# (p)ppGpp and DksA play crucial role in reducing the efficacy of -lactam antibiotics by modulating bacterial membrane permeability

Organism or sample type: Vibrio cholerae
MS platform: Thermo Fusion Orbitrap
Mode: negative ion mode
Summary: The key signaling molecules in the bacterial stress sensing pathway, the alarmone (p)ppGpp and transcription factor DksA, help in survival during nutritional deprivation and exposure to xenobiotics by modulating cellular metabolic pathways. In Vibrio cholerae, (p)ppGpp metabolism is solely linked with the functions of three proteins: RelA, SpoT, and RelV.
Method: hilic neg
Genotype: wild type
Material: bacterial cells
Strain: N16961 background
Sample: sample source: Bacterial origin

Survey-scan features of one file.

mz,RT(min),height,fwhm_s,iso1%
221.8425,5.08,6.1e3,16,-
970.1374,5.08,6.0e3,23,-
299.8662,5.08,5.3e3,16,-
140.9860,5.11,1.1e4,34,-
310.9942,5.11,9.0e3,41,-
106.0409,5.14,1.9e4,119,-
261.8925,5.14,1.1e4,29,-
213.8798,5.14,8.1e3,14,-
764.3139,5.14,7.6e3,20,-
135.0311,5.14,5.8e3,44,-
220.9710,5.17,3.6e4,27,-
119.9468,5.17,3.0e4,119,-
164.8392,5.17,2.2e4,11,-
222.9681,5.17,1.5e4,27,-
719.4874,5.17,1.3e4,18,-
263.8896,5.17,9.1e3,23,-
227.0329,5.17,8.5e3,36,-
745.5032,5.17,8.3e3,27,-
298.1774,5.17,8.3e3,11,-
136.8629,5.17,7.7e3,36,-
208.9346,5.17,7.1e3,16,-
182.9701,5.17,6.7e3,9,-
253.8270,5.17,6.4e3,12,-
762.3164,5.17,5.4e3,14,-
219.8554,5.17,5.1e3,25,-
202.9604,5.17,5.0e3,25,-
215.0674,5.20,3.1e4,9,-
314.7311,5.20,1.4e4,20,-
158.8466,5.20,1.4e4,23,-
143.9155,5.20,1.3e4,20,-
130.9573,5.20,1.1e4,34,-
96.9219,5.20,1.1e4,71,-
244.7876,5.20,9.5e3,78,-
188.9717,5.20,7.9e3,50,-
372.9438,5.20,5.8e3,11,-
210.9316,5.20,5.7e3,27,-
366.7705,5.20,5.0e3,27,-
221.9764,5.23,2.5e4,18,-
217.1194,5.23,2.1e4,7,-
127.0399,5.23,1.7e4,13,-
299.0112,5.23,1.3e4,14,-
206.0024,5.23,1.3e4,16,-
388.6641,5.23,1.0e4,16,-
300.8693,5.23,9.5e3,142,-
311.0998,5.23,9.5e3,14,-
375.0701,5.23,7.4e3,18,-
104.9537,5.23,7.2e3,16,-
223.9735,5.23,7.1e3,13,-
193.8155,5.23,7.0e3,34,-
227.1402,5.26,1.5e4,9,-
246.0209,5.26,1.3e4,19,-
232.0053,5.26,1.1e4,16,-
258.1462,5.26,1.1e4,9,-
247.0405,5.26,1.0e4,16,-
215.0143,5.26,7.0e3,57,-
209.0668,5.26,7.0e3,18,-
177.8447,5.26,6.9e3,27,-
372.6897,5.26,5.7e3,23,-
172.9622,5.29,3.4e4,9,-
131.0348,5.29,3.0e4,28,-
277.8424,5.29,2.6e4,9,-
275.8453,5.29,2.6e4,9,-
91.0035,5.29,2.4e4,101,-
268.9707,5.29,1.9e4,7,-
262.8690,5.29,1.7e4,11,-
264.8661,5.29,1.3e4,9,-
150.9802,5.29,1.1e4,9,-
215.9553,5.29,1.1e4,9,-
376.7548,5.29,1.1e4,9,-
174.9592,5.29,8.9e3,9,-
224.1657,5.29,8.5e3,48,-
450.6875,5.29,8.1e3,7,-
199.9812,5.29,7.8e3,9,-
218.9598,5.29,6.9e3,60,-
324.8694,5.29,5.8e3,9,-
297.0829,5.32,3.0e4,11,-
212.9808,5.32,2.6e4,11,-
190.9332,5.32,2.4e4,9,-
300.8248,5.32,1.5e4,9,-
198.9651,5.32,1.4e4,11,-
226.8922,5.32,1.2e4,11,-
302.8222,5.32,1.0e4,11,-
374.7575,5.32,9.4e3,9,-
279.8395,5.32,9.2e3,9,-
169.8769,5.32,8.4e3,21,-
197.0068,5.32,7.6e3,7,-
310.8536,5.32,7.0e3,7,-
221.8525,5.32,6.9e3,27,-
182.9910,5.32,6.7e3,7,-
295.0672,5.35,4.4e4,9,-
232.9755,5.35,2.3e4,76,-
190.9518,5.35,1.9e4,12,-
244.0676,5.35,1.1e4,14,-
189.0880,5.35,8.9e3,16,-
270.9863,5.35,8.1e3,7,-
452.7029,5.35,7.4e3,9,-
279.8581,5.35,6.0e3,7,-
192.9490,5.35,5.2e3,11,-
328.1074,5.37,1.6e4,11,-
228.9078,5.37,1.3e4,12,-
360.1779,5.37,1.2e4,12,-
187.0098,5.37,9.9e3,50,-
302.8405,5.37,7.7e3,12,-
378.7705,5.37,7.6e3,9,-
299.0987,5.37,6.8e3,7,-
304.8379,5.37,6.6e3,11,-
238.9367,5.37,5.4e3,9,-
125.0355,5.37,4.9e3,57,-
99.0086,5.40,3.4e4,14,-
117.0748,5.40,3.0e4,7,-
253.0931,5.40,1.3e4,14,-
252.9523,5.40,4.9e3,9,-
513.6654,5.43,1.3e4,16,58
168.9141,5.43,7.7e3,55,-
924.4878,5.43,6.3e3,21,-
388.8177,5.43,5.9e3,30,-
159.0774,5.46,4.5e4,12,-
205.0830,5.46,2.4e4,11,-
514.6734,5.46,2.1e4,11,37
959.0204,5.46,1.8e4,27,45
190.0042,5.46,1.5e4,14,-
339.1410,5.46,1.1e4,7,-
298.9110,5.46,8.0e3,27,-
412.8622,5.46,7.1e3,28,-
422.8910,5.46,5.5e3,14,-
193.0354,5.46,5.4e3,30,-
499.6499,5.49,4.2e4,12,39
500.6580,5.49,3.8e4,12,50
477.1728,5.49,3.1e4,9,-
326.1095,5.49,3.0e4,12,-
214.0488,5.49,2.9e4,14,-
304.8561,5.49,1.7e4,18,-
230.9234,5.49,1.4e4,16,-
282.8089,5.49,1.4e4,21,-
149.0454,5.49,1.3e4,12,-
222.0619,5.49,1.1e4,14,-
216.9078,5.49,1.1e4,18,-
220.0149,5.49,1.0e4,16,-
522.6706,5.49,9.4e3,20,-
324.9138,5.49,8.2e3,41,-
198.0748,5.49,8.1e3,12,-
386.9427,5.49,7.9e3,12,-
486.6419,5.49,7.6e3,9,-
258.9825,5.49,7.3e3,11,-
410.9873,5.49,7.2e3,16,-
380.7862,5.49,7.1e3,18,-
316.8825,5.49,6.4e3,34,-
260.9804,5.49,6.4e3,16,-
219.9784,5.49,6.3e3,23,-
402.8332,5.49,6.0e3,18,-
244.0231,5.49,5.7e3,14,-
322.9555,5.49,5.2e3,27,-
119.0249,5.49,5.2e3,39,-
366.8925,5.49,4.9e3,12,-
191.0561,5.49,4.8e3,7,-
116.0796,5.49,4.8e3,11,-
202.9874,5.52,5.2e4,50,-
242.0519,5.52,4.7e4,18,13
225.0616,5.52,4.5e4,16,-
359.1197,5.52,3.2e4,12,-
296.1352,5.52,2.0e4,12,-
240.9523,5.52,1.6e4,23,-
314.8851,5.52,1.4e4,32,-
200.0331,5.52,1.3e4,14,-
280.8117,5.52,1.2e4,20,-
364.8952,5.52,1.2e4,16,-
360.1302,5.52,1.1e4,11,-
125.0242,5.52,9.4e3,16,-
288.9655,5.52,8.5e3,12,-
356.7415,5.52,7.9e3,21,-
269.0880,5.52,7.1e3,7,-
340.7676,5.52,6.8e3,14,-
266.8350,5.52,6.8e3,18,-
264.8378,5.52,6.0e3,14,-
354.7444,5.52,6.0e3,21,-
159.0298,5.52,5.8e3,18,-
323.0388,5.52,5.7e3,14,-
128.0715,5.52,4.9e3,16,-
424.0317,5.52,4.8e3,9,-
508.6551,5.55,4.2e4,32,48
201.0255,5.55,3.8e4,51,-
234.9759,5.55,3.6e4,60,-
509.6632,5.55,2.1e4,11,56
170.0458,5.55,1.7e4,7,-
958.5186,5.55,1.6e4,32,78
306.8533,5.55,1.2e4,14,-
328.9006,5.55,1.1e4,18,-
367.1055,5.55,1.0e4,11,-
338.9294,5.55,1.0e4,35,-
362.8981,5.55,1.0e4,18,-
206.8790,5.55,8.9e3,18,-
224.9784,5.55,6.9e3,32,-
378.7896,5.55,6.8e3,23,-
284.8062,5.55,6.6e3,20,-
226.9367,5.55,6.5e3,16,-
127.0763,5.55,5.7e3,41,-
312.9268,5.55,5.3e3,9,-
241.1810,5.55,5.0e3,25,-
532.2627,5.58,3.1e4,7,28
85.0293,5.58,2.2e4,18,-
